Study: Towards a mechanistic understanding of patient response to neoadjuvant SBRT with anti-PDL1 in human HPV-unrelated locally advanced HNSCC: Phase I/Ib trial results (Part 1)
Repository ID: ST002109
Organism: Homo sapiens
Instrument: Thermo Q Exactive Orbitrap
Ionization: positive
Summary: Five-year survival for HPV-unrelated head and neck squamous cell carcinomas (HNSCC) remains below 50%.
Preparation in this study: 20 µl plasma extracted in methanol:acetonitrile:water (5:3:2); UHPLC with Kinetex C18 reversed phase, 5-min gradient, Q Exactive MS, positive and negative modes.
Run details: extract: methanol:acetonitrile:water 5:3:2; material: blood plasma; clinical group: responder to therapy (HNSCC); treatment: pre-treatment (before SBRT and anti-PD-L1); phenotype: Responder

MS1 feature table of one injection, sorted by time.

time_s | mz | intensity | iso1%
96 | 299.258 | 4.4e4 | -
96 | 215.043 | 4.0e4 | -
96 | 201.148 | 2.7e4 | -
96 | 118.066 | 2.5e4 | -
97 | 289.007 | 4.8e4 | -
97 | 188.092 | 3.2e4 | -
97 | 357.066 | 2.9e4 | -
98 | 129.074 | 3.6e4 | -
98 | 105.111 | 8.7e4 | -
98 | 116.043 | 3.0e4 | -
98 | 169.097 | 2.3e4 | -
99 | 225.185 | 3.2e4 | -
99 | 125.043 | 2.7e4 | -
99 | 107.086 | 2.5e4 | -
99 | 121.040 | 6.1e4 | -
99 | 215.016 | 3.1e4 | -
99 | 210.061 | 2.8e4 | -
99 | 109.065 | 2.3e4 | -
100 | 91.028 | 4.1e4 | -
101 | 88.040 | 2.5e5 | -
101 | 137.987 | 2.2e5 | -
101 | 147.076 | 1.8e5 | -
101 | 111.056 | 1.7e5 | -
101 | 363.036 | 1.4e5 | -
101 | 233.077 | 1.3e5 | -
101 | 464.084 | 1.2e5 | -
101 | 178.084 | 1.1e5 | -
101 | 140.071 | 9.2e4 | -
101 | 143.082 | 7.7e4 | -
101 | 227.064 | 6.6e4 | -
101 | 373.016 | 6.4e4 | -
101 | 708.038 | 6.2e4 | -
101 | 210.112 | 5.7e4 | -
101 | 117.066 | 4.8e4 | -
101 | 164.071 | 4.3e4 | -
101 | 195.102 | 4.0e4 | -
101 | 185.081 | 3.9e4 | -
101 | 133.097 | 3.3e4 | -
101 | 221.117 | 2.7e4 | -
101 | 69.046 | 1.6e5 | -
101 | 176.055 | 1.5e5 | -
101 | 227.983 | 9.2e4 | -
101 | 324.217 | 8.9e4 | -
101 | 129.102 | 8.3e4 | -
101 | 332.134 | 6.4e4 | -
101 | 196.154 | 6.4e4 | -
101 | 120.085 | 5.8e4 | -
101 | 393.002 | 5.6e4 | -
101 | 152.128 | 5.5e4 | -
101 | 116.053 | 4.7e4 | -
101 | 127.112 | 4.2e4 | -
101 | 183.065 | 3.2e4 | -
101 | 190.107 | 3.0e4 | -
101 | 204.123 | 3.0e4 | -
101 | 207.033 | 3.0e4 | -
101 | 181.072 | 2.5e5 | -
101 | 95.044 | 6.7e4 | -
101 | 122.097 | 6.1e4 | -
101 | 182.093 | 3.6e4 | -
101 | 379.990 | 3.5e4 | -
102 | 135.102 | 1.4e5 | -
102 | 157.083 | 9.6e4 | -
102 | 117.091 | 8.5e4 | -
102 | 199.133 | 3.7e4 | -
102 | 337.014 | 2.4e5 | -
102 | 232.154 | 1.9e5 | -
102 | 305.086 | 1.1e5 | -
102 | 178.991 | 5.5e4 | -
102 | 166.026 | 3.9e4 | -
102 | 354.041 | 1.0e5 | -
102 | 120.081 | 8.3e4 | -
102 | 175.031 | 4.9e4 | -
103 | 631.803 | 2.6e5 | -
103 | 386.123 | 2.1e5 | -
103 | 659.834 | 1.9e5 | -
103 | 240.180 | 1.5e5 | -
103 | 580.094 | 1.1e5 | -
103 | 192.138 | 9.9e4 | -
103 | 217.105 | 7.2e4 | -
103 | 691.011 | 5.9e4 | -
103 | 224.128 | 5.6e4 | -
103 | 303.023 | 3.9e4 | -
103 | 141.051 | 3.0e4 | -
103 | 284.207 | 2.2e5 | -
103 | 582.207 | 1.9e5 | 55
103 | 123.041 | 1.9e5 | -
103 | 508.188 | 1.7e5 | 40
103 | 126.092 | 1.3e5 | -
103 | 331.045 | 1.2e5 | -
103 | 349.018 | 1.1e5 | -
103 | 656.226 | 1.1e5 | 64
103 | 150.128 | 7.8e4 | -
103 | 236.149 | 7.7e4 | -
103 | 175.071 | 6.9e4 | -
103 | 241.105 | 5.3e4 | -
103 | 145.097 | 4.7e4 | -
103 | 264.090 | 4.2e4 | -
103 | 88.113 | 4.0e4 | -
103 | 256.175 | 2.1e5 | -
103 | 206.095 | 1.9e5 | -
103 | 170.060 | 1.7e5 | -
103 | 549.111 | 1.6e5 | -
103 | 372.022 | 1.5e5 | -
103 | 143.073 | 1.3e5 | -
103 | 253.128 | 1.1e5 | -
103 | 127.050 | 1.1e5 | -
103 | 89.507 | 1.0e5 | -
103 | 112.018 | 9.8e4 | -
103 | 191.103 | 9.8e4 | -
103 | 115.076 | 8.7e4 | -
103 | 269.211 | 6.4e4 | -
103 | 209.053 | 6.0e4 | -
103 | 203.091 | 5.5e4 | -
103 | 125.060 | 5.2e4 | -
103 | 612.162 | 5.1e4 | -
103 | 469.177 | 5.0e4 | -
103 | 172.206 | 4.9e4 | -
103 | 73.533 | 4.8e4 | -
103 | 168.102 | 4.0e4 | -
103 | 324.001 | 3.9e4 | -
103 | 153.033 | 3.9e4 | -
103 | 357.066 | 3.8e4 | -
103 | 280.175 | 3.6e4 | -
103 | 94.066 | 3.5e4 | -
103 | 186.112 | 3.4e4 | -
104 | 196.097 | 1.2e5 | -
104 | 200.092 | 3.8e4 | -
104 | 302.139 | 9.3e4 | -
104 | 328.233 | 8.0e4 | -
104 | 355.025 | 7.7e4 | -
104 | 169.134 | 5.6e4 | -
104 | 164.071 | 3.8e4 | -
104 | 555.176 | 2.2e5 | -
104 | 316.154 | 1.9e5 | -
104 | 342.015 | 1.7e5 | -
104 | 178.134 | 1.6e5 | -
104 | 314.181 | 1.5e5 | -
104 | 97.992 | 1.2e5 | -
104 | 158.118 | 1.1e5 | -
104 | 369.025 | 1.1e5 | -
104 | 244.154 | 1.0e5 | -
104 | 164.067 | 9.3e4 | -
104 | 264.180 | 9.2e4 | -
104 | 143.107 | 8.1e4 | -
104 | 356.069 | 5.4e4 | -
104 | 141.066 | 5.2e4 | -
104 | 435.170 | 5.0e4 | -
104 | 345.017 | 5.0e4 | -
104 | 194.081 | 4.6e4 | -
104 | 123.081 | 4.5e4 | -
104 | 145.061 | 4.4e4 | -
104 | 388.046 | 3.9e4 | -
104 | 136.112 | 3.8e4 | -
105 | 81.521 | 2.2e5 | -
105 | 317.056 | 2.2e5 | -
105 | 219.123 | 1.8e5 | -
105 | 327.201 | 1.7e5 | -
105 | 358.207 | 1.6e5 | -
105 | 331.054 | 1.5e5 | -
105 | 217.082 | 1.4e5 | -
105 | 195.993 | 1.4e5 | -
105 | 203.066 | 1.4e5 | -
105 | 276.004 | 1.3e5 | -
105 | 257.074 | 1.3e5 | -
105 | 158.097 | 1.3e5 | -
105 | 124.087 | 1.2e5 | -
105 | 206.085 | 1.1e5 | -
105 | 208.039 | 1.1e5 | -
105 | 247.092 | 1.0e5 | -
105 | 167.999 | 9.9e4 | -
105 | 370.023 | 9.3e4 | -
105 | 99.081 | 8.6e4 | -
105 | 374.117 | 8.4e4 | -
105 | 168.066 | 8.3e4 | -
105 | 72.045 | 8.1e4 | -
105 | 285.040 | 8.0e4 | -
105 | 332.206 | 7.0e4 | -
105 | 127.076 | 6.6e4 | -
105 | 299.079 | 6.0e4 | -
105 | 196.126 | 5.7e4 | -
105 | 125.096 | 5.7e4 | -
105 | 351.013 | 5.4e4 | -
105 | 185.117 | 5.3e4 | -
105 | 183.102 | 5.1e4 | -
105 | 75.101 | 4.8e4 | -
105 | 95.061 | 4.6e4 | -
105 | 139.087 | 4.4e4 | -
105 | 109.023 | 4.2e4 | -
105 | 142.123 | 4.1e4 | -
105 | 406.138 | 4.0e4 | -
105 | 263.149 | 3.7e4 | -
105 | 137.096 | 3.6e4 | -
105 | 151.112 | 3.5e4 | -
105 | 166.050 | 3.4e4 | -
105 | 247.144 | 2.1e5 | -
105 | 227.175 | 1.5e5 | -
105 | 186.539 | 1.3e5 | -
105 | 80.050 | 1.1e5 | -
105 | 207.149 | 1.1e5 | -
105 | 167.107 | 9.4e4 | -
